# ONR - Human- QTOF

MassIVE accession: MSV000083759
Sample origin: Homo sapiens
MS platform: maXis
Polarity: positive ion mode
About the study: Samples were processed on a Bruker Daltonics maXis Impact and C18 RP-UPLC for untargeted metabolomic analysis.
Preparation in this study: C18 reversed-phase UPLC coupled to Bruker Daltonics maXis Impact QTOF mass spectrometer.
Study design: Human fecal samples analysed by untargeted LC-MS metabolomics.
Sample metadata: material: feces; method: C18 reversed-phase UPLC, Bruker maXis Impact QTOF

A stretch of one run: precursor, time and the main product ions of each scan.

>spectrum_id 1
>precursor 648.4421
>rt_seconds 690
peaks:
mz 121.0615 abund 1
mz 123.0418 abund 1
mz 195.1014 abund 1
mz 209.0786 abund 1
mz 235.1314 abund 1
mz 237.1117 abund 1
mz 251.0785 abund 1
mz 380.2390 abund 1
mz 389.2509 abund 1
mz 447.2919 abund 1
mz 587.5521 abund 1
mz 645.3599 abund 1
mz 645.4801 abund 1
mz 645.5338 abund 1
mz 645.5828 abund 1
mz 646.5125 abund 1
mz 648.4420 abund 100

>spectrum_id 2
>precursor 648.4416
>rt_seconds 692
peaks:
mz 90.9768 abund 1
mz 107.9669 abund 1
mz 123.0417 abund 1
mz 163.0763 abund 1
mz 173.0770 abund 1
mz 179.0659 abund 1
mz 209.0788 abund 1
mz 223.0929 abund 1
mz 235.0923 abund 1
mz 267.1252 abund 1
mz 389.2504 abund 1
mz 461.2559 abund 1
mz 487.3314 abund 1
mz 525.3506 abund 1
mz 587.4301 abund 1
mz 645.4746 abund 1
mz 645.5560 abund 1
mz 648.4421 abund 100

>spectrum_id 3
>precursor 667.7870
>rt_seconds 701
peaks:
mz 80.9472 abund 4
mz 123.0401 abund 4
mz 181.0850 abund 5
mz 221.1124 abund 3
mz 223.0950 abund 3
mz 267.1181 abund 3
mz 271.1109 abund 3
mz 295.1154 abund 3
mz 309.1298 abund 4
mz 311.2959 abund 11
mz 397.1938 abund 4
mz 648.1090 abund 9
mz 648.4403 abund 6
mz 648.7809 abund 6
mz 649.1164 abund 3
mz 664.4528 abund 4
mz 665.4120 abund 3
mz 665.5861 abund 4
mz 667.7896 abund 100

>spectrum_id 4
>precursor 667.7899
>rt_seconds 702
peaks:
mz 80.9481 abund 2
mz 107.9667 abund 3
mz 181.0811 abund 2
mz 197.0771 abund 5
mz 221.1133 abund 4
mz 225.1085 abund 2
mz 295.1497 abund 3
mz 311.2974 abund 7
mz 322.2005 abund 3
mz 334.2029 abund 2
mz 365.1671 abund 2
mz 648.1110 abund 8
mz 648.4395 abund 5
mz 664.4622 abund 3
mz 665.5700 abund 6
mz 666.2017 abund 3
mz 667.7903 abund 100

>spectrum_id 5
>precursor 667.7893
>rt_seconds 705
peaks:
mz 123.0405 abund 1
mz 181.0823 abund 1
mz 195.0987 abund 1
mz 209.0775 abund 1
mz 210.0836 abund 1
mz 267.1183 abund 1
mz 279.1190 abund 1
mz 283.2711 abund 1
mz 311.2911 abund 4
mz 312.2941 abund 1
mz 341.1566 abund 1
mz 411.1975 abund 1
mz 648.4438 abund 1
mz 665.4534 abund 1
mz 665.5656 abund 3
mz 667.7886 abund 100

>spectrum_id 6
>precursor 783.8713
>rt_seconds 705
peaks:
mz 226.9505 abund 2
mz 387.2061 abund 3
mz 389.2487 abund 3
mz 441.2152 abund 4
mz 738.2707 abund 3
mz 783.8742 abund 100

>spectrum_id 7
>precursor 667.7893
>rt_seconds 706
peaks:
mz 123.0423 abund 1
mz 132.9871 abund 1
mz 147.0135 abund 1
mz 162.9972 abund 1
mz 163.0729 abund 1
mz 181.0783 abund 1
mz 191.0297 abund 1
mz 226.9518 abund 2
mz 239.1250 abund 1
mz 311.1444 abund 1
mz 311.2953 abund 2
mz 381.1823 abund 1
mz 438.7917 abund 1
mz 447.2903 abund 1
mz 467.3095 abund 1
mz 665.3591 abund 1
mz 665.4604 abund 2
mz 665.5692 abund 2
mz 667.7889 abund 100

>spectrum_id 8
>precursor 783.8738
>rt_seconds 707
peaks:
mz 137.0563 abund 3
mz 251.1222 abund 5
mz 275.0836 abund 3
mz 380.2407 abund 4
mz 738.5148 abund 5
mz 780.5200 abund 4
mz 782.1822 abund 6
mz 783.8756 abund 100

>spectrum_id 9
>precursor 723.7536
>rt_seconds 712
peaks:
mz 90.9766 abund 5
mz 158.9621 abund 5
mz 181.0811 abund 6
mz 221.1133 abund 5
mz 226.9551 abund 5
mz 235.1304 abund 6
mz 237.1088 abund 8
mz 319.2233 abund 5
mz 495.2701 abund 9
mz 667.4592 abund 23
mz 667.7904 abund 17
mz 668.1229 abund 5
mz 668.4696 abund 5
mz 675.4984 abund 12
mz 685.4413 abund 50
mz 686.4362 abund 23
mz 720.1638 abund 6
mz 720.5082 abund 8
mz 721.4246 abund 5
mz 721.4893 abund 6
mz 723.7487 abund 100

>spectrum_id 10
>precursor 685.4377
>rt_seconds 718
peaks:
mz 667.4539 abund 1
mz 685.4371 abund 100

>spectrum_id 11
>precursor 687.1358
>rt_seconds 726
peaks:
mz 559.5168 abund 3
mz 684.4369 abund 1
mz 685.4381 abund 43
mz 685.5500 abund 1
mz 687.1365 abund 100

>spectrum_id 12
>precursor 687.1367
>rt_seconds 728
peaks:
mz 123.0432 abund 1
mz 181.0842 abund 1
mz 438.2894 abund 1
mz 559.5125 abund 1
mz 621.4230 abund 1
mz 685.4348 abund 28
mz 685.6046 abund 1
mz 687.1362 abund 100

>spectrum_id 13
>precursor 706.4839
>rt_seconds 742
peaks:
mz 129.9889 abund 3
mz 137.0598 abund 3
mz 186.1228 abund 2
mz 197.0803 abund 3
mz 226.9493 abund 2
mz 253.1453 abund 2
mz 255.1205 abund 3
mz 551.3210 abund 2
mz 643.5212 abund 3
mz 686.8021 abund 13
mz 687.1309 abund 4
mz 687.8057 abund 3
mz 706.4846 abund 100

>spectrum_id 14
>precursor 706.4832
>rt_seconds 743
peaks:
mz 123.0422 abund 3
mz 137.0571 abund 3
mz 223.0971 abund 2
mz 607.3865 abund 2
mz 686.8162 abund 5
mz 687.1400 abund 3
mz 687.4792 abund 2
mz 703.4054 abund 2
mz 706.4832 abund 100

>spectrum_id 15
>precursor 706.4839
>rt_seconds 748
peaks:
mz 90.9766 abund 1
mz 117.0882 abund 1
mz 123.0392 abund 1
mz 158.9650 abund 1
mz 163.0771 abund 1
mz 175.0333 abund 1
mz 223.0924 abund 1
mz 233.1730 abund 1
mz 261.0695 abund 1
mz 271.1127 abund 1
mz 329.1557 abund 1
mz 369.2027 abund 1
mz 380.2444 abund 1
mz 467.3044 abund 1
mz 505.3377 abund 1
mz 686.8107 abund 1
mz 687.4751 abund 1
mz 704.4233 abund 1
mz 706.4828 abund 100

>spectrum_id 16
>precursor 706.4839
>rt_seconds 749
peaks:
mz 64.9800 abund 1
mz 123.0432 abund 1
mz 158.9639 abund 1
mz 237.1078 abund 2
mz 255.1195 abund 1
mz 267.1222 abund 1
mz 339.1687 abund 1
mz 351.2240 abund 1
mz 409.2617 abund 1
mz 467.3102 abund 1
mz 554.3708 abund 1
mz 703.4454 abund 1
mz 704.4307 abund 1
mz 704.4890 abund 1
mz 706.4826 abund 100

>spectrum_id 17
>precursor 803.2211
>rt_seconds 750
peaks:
mz 90.9778 abund 6
mz 123.0382 abund 6
mz 158.9652 abund 5
mz 197.0764 abund 6
mz 226.9503 abund 23
mz 803.2191 abund 100

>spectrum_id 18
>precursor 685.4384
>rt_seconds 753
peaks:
mz 90.9775 abund 5
mz 123.0422 abund 8
mz 158.9630 abund 6
mz 179.0685 abund 6
mz 181.0819 abund 5
mz 223.0945 abund 5
mz 226.9524 abund 11
mz 237.1087 abund 7
mz 343.2194 abund 6
mz 683.3083 abund 5
mz 683.4231 abund 6
mz 685.4383 abund 100

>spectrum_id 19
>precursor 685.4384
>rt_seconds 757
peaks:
mz 107.9679 abund 5
mz 132.9878 abund 8
mz 217.0479 abund 6
mz 226.9534 abund 7
mz 243.9403 abund 7
mz 253.1032 abund 7
mz 327.1410 abund 6
mz 379.1768 abund 5
mz 683.4523 abund 12
mz 683.5648 abund 5
mz 683.6317 abund 9
mz 685.4401 abund 100

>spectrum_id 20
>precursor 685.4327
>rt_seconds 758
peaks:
mz 137.0581 abund 14
mz 158.9660 abund 8
mz 195.0993 abund 8
mz 197.0797 abund 6
mz 205.0413 abund 6
mz 217.1072 abund 7
mz 226.9497 abund 6
mz 243.9410 abund 6
mz 249.0720 abund 5
mz 251.1263 abund 6
mz 267.1179 abund 7
mz 683.4257 abund 8
mz 683.5013 abund 5
mz 683.6320 abund 6
mz 685.4408 abund 100

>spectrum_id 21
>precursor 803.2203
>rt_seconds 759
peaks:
mz 158.9652 abund 4
mz 195.1013 abund 5
mz 226.9480 abund 9
mz 439.2272 abund 4
mz 801.4869 abund 4
mz 803.2198 abund 100

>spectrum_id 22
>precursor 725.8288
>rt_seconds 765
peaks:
mz 123.0424 abund 3
mz 158.9648 abund 4
mz 218.9212 abund 3
mz 275.1261 abund 3
mz 295.1572 abund 3
mz 385.1775 abund 3
mz 685.4424 abund 30
mz 686.4397 abund 14
mz 687.4423 abund 7
mz 706.1523 abund 8
mz 706.4853 abund 13
mz 706.8303 abund 3
mz 707.1658 abund 5
mz 722.7930 abund 3
mz 722.8846 abund 3
mz 723.4997 abund 29
mz 723.5666 abund 4
mz 723.7503 abund 32
mz 724.0032 abund 39
mz 724.2483 abund 34
mz 725.8319 abund 100

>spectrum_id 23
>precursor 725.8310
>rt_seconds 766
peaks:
mz 123.0412 abund 2
mz 179.1033 abund 2
mz 181.0807 abund 3
mz 195.1026 abund 2
mz 226.9513 abund 3
mz 311.1468 abund 2
mz 351.1741 abund 2
mz 385.1842 abund 2
mz 685.4367 abund 29
mz 686.4338 abund 11
mz 687.4259 abund 3
mz 706.1524 abund 6
mz 706.4860 abund 8
mz 706.7972 abund 2
mz 707.1646 abund 2
mz 723.2913 abund 3
mz 723.4968 abund 18
mz 723.7514 abund 42
mz 723.9984 abund 27
mz 724.2492 abund 21
mz 725.8298 abund 100

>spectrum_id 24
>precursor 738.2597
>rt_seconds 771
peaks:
mz 123.0436 abund 9
mz 137.0577 abund 7
mz 158.9635 abund 15
mz 197.0793 abund 5
mz 223.0920 abund 11
mz 226.9498 abund 17
mz 237.1120 abund 7
mz 723.5082 abund 7
mz 723.7428 abund 8
mz 723.9992 abund 11
mz 734.8261 abund 8
mz 734.8965 abund 5
mz 735.1622 abund 22
mz 735.4928 abund 19
mz 735.8392 abund 8
mz 736.1661 abund 7
mz 738.2615 abund 100

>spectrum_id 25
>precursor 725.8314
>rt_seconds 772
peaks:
mz 123.0426 abund 1
mz 137.0558 abund 1
mz 158.9648 abund 2
mz 226.9511 abund 1
mz 302.2017 abund 1
mz 313.2027 abund 1
mz 323.1512 abund 1
mz 326.1640 abund 1
mz 339.1449 abund 1
mz 385.1818 abund 1
mz 409.2666 abund 1
mz 410.2641 abund 1
mz 438.2807 abund 1
mz 438.7853 abund 1
mz 525.3411 abund 1
mz 685.4380 abund 9
mz 686.4398 abund 4
mz 687.4421 abund 1
mz 722.4770 abund 1
mz 723.2860 abund 1
mz 723.3492 abund 1
mz 723.5017 abund 10
mz 723.5697 abund 2
mz 723.7502 abund 11
mz 723.9989 abund 13
mz 724.2509 abund 6
mz 724.3267 abund 1
mz 725.8311 abund 100

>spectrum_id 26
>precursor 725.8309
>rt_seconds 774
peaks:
mz 123.0421 abund 1
mz 158.9628 abund 1
mz 195.1017 abund 2
mz 226.9490 abund 2
mz 235.1318 abund 1
mz 237.1107 abund 1
mz 251.1196 abund 1
mz 409.7719 abund 1
mz 467.3127 abund 1
mz 496.3361 abund 1
mz 685.4393 abund 9
mz 686.4389 abund 3
mz 687.4598 abund 1
mz 706.1634 abund 1
mz 723.4999 abund 9
mz 723.7548 abund 14
mz 724.0018 abund 11
mz 724.2465 abund 6
mz 724.3270 abund 1
mz 725.8307 abund 100

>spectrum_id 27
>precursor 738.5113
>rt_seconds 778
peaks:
mz 147.0035 abund 6
mz 158.9626 abund 19
mz 214.1561 abund 6
mz 226.9513 abund 6
mz 237.1133 abund 9
mz 723.4993 abund 9
mz 723.7508 abund 16
mz 724.0036 abund 11
mz 724.2500 abund 8
mz 734.8342 abund 6
mz 735.1743 abund 11
mz 735.4999 abund 29
mz 736.1591 abund 8
mz 736.4869 abund 8
mz 738.5098 abund 100

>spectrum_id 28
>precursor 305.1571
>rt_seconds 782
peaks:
mz 167.9933 abund 7
mz 303.1424 abund 10
mz 305.1572 abund 100
